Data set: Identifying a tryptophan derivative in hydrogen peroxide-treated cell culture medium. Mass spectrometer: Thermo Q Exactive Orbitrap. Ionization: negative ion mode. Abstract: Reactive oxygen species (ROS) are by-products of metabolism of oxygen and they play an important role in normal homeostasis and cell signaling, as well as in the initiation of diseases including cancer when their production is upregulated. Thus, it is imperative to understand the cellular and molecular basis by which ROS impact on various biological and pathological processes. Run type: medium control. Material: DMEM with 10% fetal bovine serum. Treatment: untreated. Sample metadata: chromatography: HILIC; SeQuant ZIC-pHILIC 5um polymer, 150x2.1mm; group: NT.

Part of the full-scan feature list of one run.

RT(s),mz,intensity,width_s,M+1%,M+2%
1481,992.6932,6.8e4,17,-,-
1481,73.2589,6.8e4,23,-,-
1481,79.6065,6.2e4,26,-,-
1483,486.8553,2.5e5,34,-,-
1483,337.8970,2.3e5,34,-,-
1483,296.9193,1.9e5,28,-,-
1483,648.1198,1.9e5,23,-,-
1483,326.4056,1.8e5,36,-,-
1483,348.0014,1.7e5,29,-,-
1483,895.3709,1.7e5,25,-,-
1483,496.3439,1.4e5,10,-,-
1483,792.2429,1.4e5,31,-,-
1483,608.8526,1.3e5,40,-,-
1483,397.8599,1.2e5,45,-,-
1485,145.0055,2.0e5,42,-,-
1485,577.8520,1.8e5,33,-,-
1485,864.7199,1.8e5,28,-,-
1485,274.9260,1.7e5,42,-,-
1485,418.9048,1.6e5,40,-,-
1485,367.7519,1.6e5,24,-,-
1485,655.2905,1.5e5,35,-,-
1485,767.7504,1.2e5,10,-,-
1485,586.8182,1.1e5,28,-,-
1485,184.9214,1.1e5,51,-,-
1485,752.7674,9.2e4,12,-,-
1485,644.3007,8.3e4,29,-,-
1485,279.3451,7.5e4,19,-,-
1487,357.9077,2.1e5,38,-,-
1487,166.9951,1.9e5,47,-,-
1487,905.0508,1.2e5,16,-,-
1487,346.8884,1.1e5,46,-,-
1487,402.8836,9.7e4,39,-,-
1487,180.9254,8.5e4,15,-,-
1487,417.8557,8.5e4,21,-,-
1487,157.1298,8.1e4,42,-,-
1489,124.9707,2.1e5,47,-,-
1489,313.9177,1.9e5,43,-,-
1489,398.8950,1.1e5,26,-,-
1489,505.8622,8.3e4,28,-,-
1489,142.9814,6.9e4,20,-,-
1489,70.9276,5.0e4,10,-,-
1489,273.1418,4.5e4,15,-,-
1491,123.9698,2.5e5,45,-,-
1491,314.9131,1.6e5,7,-,-
1491,409.8673,9.5e4,18,-,-
1491,79.9976,6.9e4,14,-,-
1492,122.9909,2.3e5,40,-,-
1492,87.0436,5.4e4,9,-,-
1492,162.8835,4.2e4,13,-,-
1494,291.8954,2.1e5,27,-,-
1494,356.8853,1.8e5,16,-,-
1494,311.8915,1.6e5,30,-,-
1494,364.8737,1.5e5,24,-,-
1494,503.8246,7.1e4,11,-,-
1496,82.9736,1.1e5,11,-,-
1496,224.9154,7.4e4,27,-,-
1496,500.8159,3.9e4,11,-,-
1497,122.9423,1.5e5,18,-,-
1497,184.9227,7.4e4,18,-,-
1498,344.8773,2.1e5,51,-,-
1498,91.0389,1.6e5,8,-,-
1498,283.9063,1.3e5,16,-,-
1498,264.8988,1.1e5,16,-,-
1498,238.9127,1.0e5,20,-,-
1498,380.8905,5.1e4,9,-,-
1498,273.9097,4.9e4,8,-,-
1498,212.9574,4.8e4,13,-,-
1498,251.9430,4.7e4,8,-,-
1498,628.5196,4.0e4,10,-,-
1498,91.0051,3.3e4,18,-,-
1498,96.9698,2.9e4,13,-,-
1499,250.9202,1.4e5,9,-,-
1499,332.9011,1.2e5,13,-,-
1499,224.9060,9.1e4,25,-,-
1499,166.9963,8.4e4,11,-,-
1499,401.0169,8.4e4,4,-,-
1499,335.0099,7.9e4,4,-,-
1499,101.0596,7.3e4,11,-,-
1499,185.0138,6.5e4,13,-,-
1499,255.2328,6.2e4,20,-,-
1499,306.9217,5.8e4,16,-,-
1499,80.0238,3.0e4,11,-,-
1501,258.9091,6.4e4,13,-,-
1501,352.8944,6.3e4,10,-,-
1501,286.9224,6.2e4,14,-,-
1501,326.8919,4.6e4,11,-,-
1501,398.8727,4.1e4,16,-,-
1501,78.9579,3.2e4,94,-,-
1501,142.0499,2.4e4,10,-,-
1502,200.9567,1.9e5,24,-,-
1502,246.9296,1.6e5,26,-,-
1502,328.8794,1.2e5,26,-,-
1502,292.9084,9.6e4,14,-,-
1502,394.8512,6.9e4,17,-,-
1502,196.9350,6.7e4,21,-,-
1502,379.8741,6.6e4,10,-,-
1502,146.9854,6.0e4,17,-,-
1502,434.8438,5.4e4,14,-,-
1502,330.8802,3.3e4,6,-,-
1502,232.9244,3.3e4,7,-,-
1502,118.9505,3.2e4,18,-,-
1502,186.9983,3.0e4,7,-,-
1503,266.9291,1.4e5,22,-,-
1503,158.9432,6.4e4,26,-,-
1503,312.9020,6.0e4,12,-,-
1503,226.9362,3.9e4,19,-,-
1503,370.8633,2.9e4,10,-,-
1503,248.9271,2.4e4,10,-,-
1504,262.9074,1.7e5,25,-,-
1504,91.0389,1.6e5,10,-,-
1504,98.9657,3.4e4,25,-,-
1504,240.9495,3.1e4,14,-,-
1504,235.1699,2.8e4,15,-,-
1506,180.9573,2.2e5,22,17,13
1506,118.9409,1.9e5,24,-,-
1506,198.9536,2.5e4,38,-,-
1506,142.9621,2.4e4,20,-,-
1507,222.9145,2.3e5,20,-,-
1507,158.9336,1.3e5,21,-,-
1507,160.9639,5.2e4,19,-,-
1507,244.9468,2.5e4,9,-,-
1508,134.9845,8.1e4,24,-,-
1509,106.0399,1.7e5,14,-,-
1509,140.9646,1.7e5,24,-,-
1509,107.0352,4.6e4,12,-,-
1512,178.9746,5.3e4,24,-,-
1513,91.0389,1.7e5,11,-,-
1513,95.9845,3.4e4,10,-,-
1516,146.9649,1.0e5,15,-,-
1516,101.9797,5.5e4,31,-,-
1516,194.9516,4.8e4,20,-,-
1516,116.9275,4.4e4,28,-,-
1516,375.8694,3.1e4,10,-,-
1517,408.8553,5.1e4,10,-,-
1517,355.8731,4.7e4,8,-,-
1517,154.9464,3.2e4,18,-,-
1517,522.8073,2.8e4,10,-,-
1519,172.9571,1.9e5,31,-,-
1519,416.8422,1.0e5,7,-,-
1519,350.8703,9.4e4,8,-,-
1519,132.8668,3.3e4,27,-,-
1519,456.8349,3.2e4,8,-,-
1519,363.8602,2.5e4,6,-,-
1520,310.8777,1.5e5,10,-,-
1520,432.8162,6.1e4,7,-,-
1520,288.8958,3.6e4,10,-,-
1522,74.9926,2.3e5,36,-,-
1522,93.0178,5.8e4,8,-,-
1522,366.8442,4.8e4,7,-,-
1523,178.9332,2.3e5,16,-,-
1523,326.8516,1.1e5,8,-,-
1523,94.9631,4.4e4,30,-,-
1523,382.8186,3.6e4,7,-,-
1523,448.7903,3.1e4,8,-,-
1524,260.8797,2.2e5,19,-,-
1524,238.8885,5.8e4,16,-,-
1524,464.7644,2.6e4,6,-,-
1524,174.9077,2.3e4,32,-,-
1526,116.9811,8.5e4,7,-,-
1528,98.9656,3.1e4,6,-,-
1529,184.9287,9.1e4,33,-,-
1530,244.9314,4.5e4,29,-,-
1530,96.9879,4.4e4,9,-,-
1532,150.9585,4.1e4,36,-,-
1532,96.0019,3.8e4,16,-,-
1534,282.8876,1.8e5,24,-,-
1534,91.0389,1.7e5,15,-,-
1534,116.9808,1.6e5,9,-,-
1534,382.8443,9.5e4,22,-,-
1534,83.0240,7.2e4,130,-,-
1534,277.8570,2.5e4,23,-,-
1535,278.8518,1.7e5,22,-,-
1535,262.9037,1.2e5,22,-,-
1535,360.7978,9.2e4,22,-,-
1535,139.9441,6.0e4,26,-,-
1535,183.9646,4.4e4,31,-,-
1535,98.9657,4.1e4,28,-,-
1535,107.0352,3.3e4,21,-,-
1535,202.9394,2.6e4,23,-,-
1536,420.8002,1.9e5,22,-,-
1536,414.7662,9.5e4,20,-,-
1536,190.8817,7.2e4,27,-,-
1536,221.8902,6.0e4,27,-,-
1536,422.7982,5.5e4,22,-,-
1536,179.9287,4.7e4,20,-,-
1536,140.0050,3.8e4,16,-,-
1536,284.8857,2.8e4,23,-,-
1536,134.9691,2.7e4,17,-,-
1536,96.9837,2.7e4,38,-,-
1538,438.7721,2.0e5,15,-,-
1538,376.7717,1.9e5,15,-,-
1538,400.8162,1.4e5,15,-,-
1538,474.7301,9.6e4,15,-,-
1538,322.8418,8.7e4,22,-,-
1538,93.0178,8.0e4,13,-,-
1538,232.9049,7.4e4,26,-,-
1538,340.8138,5.9e4,15,-,-
1538,520.7570,5.5e4,20,-,-
1538,340.8302,4.2e4,17,-,-
1538,150.9460,3.9e4,27,-,-
1538,272.8282,3.6e4,22,-,-
1538,314.8511,3.5e4,23,-,-
1538,416.7643,3.3e4,19,-,-
1538,194.9362,3.2e4,23,-,-
1538,370.8051,3.2e4,13,-,-
1538,378.7696,3.0e4,15,-,-
1538,498.7102,2.9e4,16,-,-
1538,182.9096,2.7e4,20,-,-
1538,123.9795,2.7e4,20,-,-
1538,620.7140,2.6e4,20,-,-
1538,362.8603,2.4e4,17,-,-
1539,172.9252,7.4e4,19,-,-
1539,512.6862,6.3e4,16,-,-
1539,115.9745,6.3e4,26,-,-
1539,458.7562,5.8e4,20,-,-
1539,242.8948,4.8e4,19,-,-
1539,117.9537,4.8e4,44,-,-
1539,218.9136,4.6e4,17,-,-
1539,159.9644,4.2e4,20,-,-
1539,190.8912,3.6e4,26,-,-
1539,256.8607,3.2e4,24,-,-
1539,376.7976,2.8e4,16,-,-
1539,240.8630,2.5e4,16,-,-
1539,272.8377,2.4e4,20,-,-
1540,254.8715,1.4e5,15,-,-
1540,536.7311,1.3e5,15,-,-
1540,240.8571,1.3e5,17,-,-
1540,430.7400,1.0e5,15,-,-
1540,498.7749,9.6e4,15,-,-
1540,236.7938,6.8e4,18,-,-
1540,202.9174,5.8e4,35,-,-
1540,496.7122,5.7e4,20,-,-
1540,432.7380,5.4e4,12,-,-
1540,198.8530,4.9e4,18,-,-
1540,538.7290,4.8e4,15,-,-
1540,476.7281,4.5e4,15,-,-
1540,138.9905,3.8e4,19,-,-
1540,296.8238,3.8e4,15,-,-
1540,500.7731,3.5e4,14,-,-
1540,202.9009,3.4e4,17,-,-
1540,134.9245,3.1e4,28,-,-
1540,256.8697,3.0e4,15,-,-
1540,574.6878,3.0e4,14,-,-
1540,392.7755,2.9e4,15,-,-
1540,212.8794,2.8e4,19,-,-
1540,676.6419,2.7e4,8,-,-
1540,440.7701,2.4e4,19,-,-
1540,600.7296,2.4e4,10,-,-
1542,254.8626,1.9e5,28,-,-
1542,74.9667,1.6e5,27,-,-
1542,210.8813,1.4e5,19,-,-
1542,119.0005,1.3e5,19,-,-
1542,360.8623,1.0e5,17,-,-
1542,238.8848,9.7e4,31,17,36
1542,194.9487,7.7e4,40,-,-
1542,598.7318,4.7e4,15,-,-
1542,239.8624,4.1e4,16,-,-
1542,258.8843,3.8e4,19,-,-
1542,514.6841,3.8e4,16,-,-
1542,270.8486,3.4e4,20,-,-
1542,117.0273,3.2e4,8,-,-
1542,261.9089,3.0e4,19,-,-
1542,116.8899,2.9e4,4,-,-
1542,196.9253,2.5e4,24,-,-
1542,674.6439,2.4e4,16,-,-
1542,612.6433,2.4e4,16,-,-
1543,116.9814,2.1e5,13,-,-
1543,134.9149,1.5e5,38,-,-
1543,160.9851,9.2e4,14,-,-
1543,294.8516,7.5e4,20,14,39
1543,236.9267,7.5e4,15,-,-
1543,140.0043,6.1e4,18,-,-
1543,636.6880,5.8e4,15,-,-
1543,96.0015,5.2e4,19,-,-
1543,212.9055,4.9e4,27,-,-
1543,276.8949,3.6e4,20,-,-
1543,72.9798,3.3e4,26,-,-
1543,437.7777,3.0e4,16,-,-
1544,210.9257,4.8e4,47,-,-
1544,144.9535,3.5e4,23,-,-
1544,188.9022,2.7e4,23,-,-
1545,116.9352,2.0e5,27,-,-
1545,160.9109,9.4e4,21,-,-
1545,100.9636,5.5e4,31,-,-
1545,95.9673,5.1e4,30,-,-
1545,72.9571,3.3e4,27,-,-
1547,123.9010,2.5e5,199,-,-
1547,304.8696,1.6e5,5,-,-
1547,116.9360,1.4e5,22,-,-
1547,156.9511,1.3e5,23,-,-
1547,262.8777,1.2e5,5,-,-
1547,140.9386,9.0e4,28,-,-
1547,206.9108,9.0e4,10,-,-
1547,404.8260,8.8e4,5,-,-
1547,398.7921,8.1e4,5,-,-
1547,160.9123,6.2e4,20,-,-
1547,344.8238,6.1e4,6,-,-
1547,161.9565,5.3e4,5,-,-
1547,196.9314,4.7e4,5,-,-
1547,480.7387,4.4e4,5,-,-
1547,278.8777,3.8e4,52,-,-
1547,94.9967,3.7e4,42,-,-
1547,216.9307,3.6e4,13,-,-
1547,95.9679,3.6e4,20,-,-
1547,504.7830,3.5e4,10,-,-
1547,442.7825,3.3e4,5,-,-
1547,196.9054,3.2e4,25,-,-
1547,198.8549,2.9e4,30,-,-
1547,101.0032,2.6e4,8,-,-
1547,174.9144,2.4e4,40,-,-
1548,96.9880,5.4e4,11,-,-
1549,116.9818,1.5e5,9,-,-
1549,158.9363,4.3e4,18,-,-
1552,94.9625,4.5e4,38,-,-
1552,92.0243,4.5e4,12,-,-
1552,91.0050,3.1e4,42,-,-
1556,93.0178,7.3e4,11,-,-
1560,91.0389,1.7e5,36,-,-
1561,98.9656,3.5e4,6,-,-
1563,93.0178,5.9e4,8,-,-
1564,92.0243,4.8e4,22,-,-
1568,118.0079,6.6e4,94,-,-
1570,94.9961,4.6e4,21,-,-
1571,326.8517,4.4e4,17,-,-
1572,93.0178,6.5e4,7,-,-
1572,98.9657,3.2e4,11,-,-
1574,91.0389,1.6e5,13,-,-
1575,94.9631,4.2e4,13,-,-
1575,94.9966,4.2e4,8,-,-
1578,244.9057,7.2e4,31,-,-
1581,310.8779,3.2e4,36,-,-
1582,98.9657,3.2e4,15,-,-
1585,283.2644,3.0e4,36,-,-
1586,92.0243,4.6e4,17,-,-
1588,95.9846,5.8e4,21,-,-
1589,91.0389,1.6e5,21,-,-
1589,286.0472,5.4e4,35,16,-
1591,94.9967,3.8e4,8,-,-
1592,188.9387,6.5e4,93,-,-
1593,162.9593,1.4e5,125,-,-
1593,93.0179,6.6e4,26,-,-
1593,194.9517,3.9e4,26,-,-
1595,114.9353,7.9e4,26,-,-
1596,146.9650,1.5e5,64,-,-
1598,228.9316,6.9e4,96,-,-
1598,94.9625,4.3e4,22,-,-
1598,98.9657,3.4e4,11,-,-
1598,91.0050,2.7e4,26,-,-
1599,92.0243,5.0e4,51,-,-
1602,174.9541,2.8e4,44,-,-
1603,76.9902,5.8e4,61,-,-
1606,194.9517,4.4e4,12,-,-
1606,98.9657,2.9e4,11,-,-
1610,118.0080,7.5e4,175,-,-
1615,114.9353,7.6e4,22,-,-
1615,194.9517,4.1e4,13,-,-
1615,174.9541,2.8e4,13,-,-
1617,91.0053,2.5e4,14,-,-
1618,98.9657,3.4e4,44,-,-
1620,94.9966,4.2e4,40,-,-
1632,194.9517,3.6e4,12,-,-
1635,93.0178,6.1e4,11,-,-
1640,114.9354,7.3e4,18,-,-
1643,93.0178,6.3e4,7,-,-
1643,174.9541,2.6e4,8,-,-
1646,114.9357,6.9e4,19,-,-
1646,92.0243,4.7e4,21,-,-
1646,94.9625,3.8e4,76,-,-
1651,93.0179,6.5e4,11,-,-
1660,94.9962,4.2e4,82,-,-
1663,98.9657,3.0e4,11,-,-
1665,114.9356,6.7e4,21,-,-
1672,92.0243,5.0e4,111,-,-
1672,107.0353,3.6e4,46,-,-
1679,174.9541,2.5e4,12,-,-
1681,75.9935,7.5e4,89,-,-
1685,83.0240,7.5e4,74,-,-
1686,106.0400,1.8e5,55,-,-
1687,93.0179,6.7e4,10,-,-
1689,98.9657,3.6e4,17,-,-
1697,98.9657,3.8e4,8,-,-
1699,123.9012,1.6e5,11,-,-
1699,114.9352,6.8e4,7,-,-
1707,94.9632,4.1e4,68,-,-
1707,98.9657,3.6e4,11,-,-
1708,114.9355,6.7e4,32,-,-
1708,93.0179,6.5e4,8,-,-
1710,91.0054,2.6e4,21,-,-
1711,75.9935,8.3e4,39,-,-
1718,91.0389,1.8e5,53,-,-
1726,83.0240,6.9e4,47,-,-
1728,98.9657,3.8e4,7,-,-
1733,114.9364,6.1e4,35,-,-
1739,114.9358,6.7e4,21,-,-
1740,93.0178,6.8e4,15,-,-
1743,98.9657,3.6e4,17,-,-
1747,114.9356,7.6e4,22,-,-
1750,93.0179,6.9e4,22,-,-
1753,91.0050,2.7e4,32,-,-
1756,94.9962,4.2e4,18,-,-
1758,91.0366,2.9e4,19,-,-
1768,91.0053,2.7e4,22,-,-
1776,114.9362,6.0e4,25,-,-
1779,93.0179,6.8e4,14,-,-
1785,91.0369,2.7e4,36,-,-
1789,114.9358,6.0e4,21,-,-
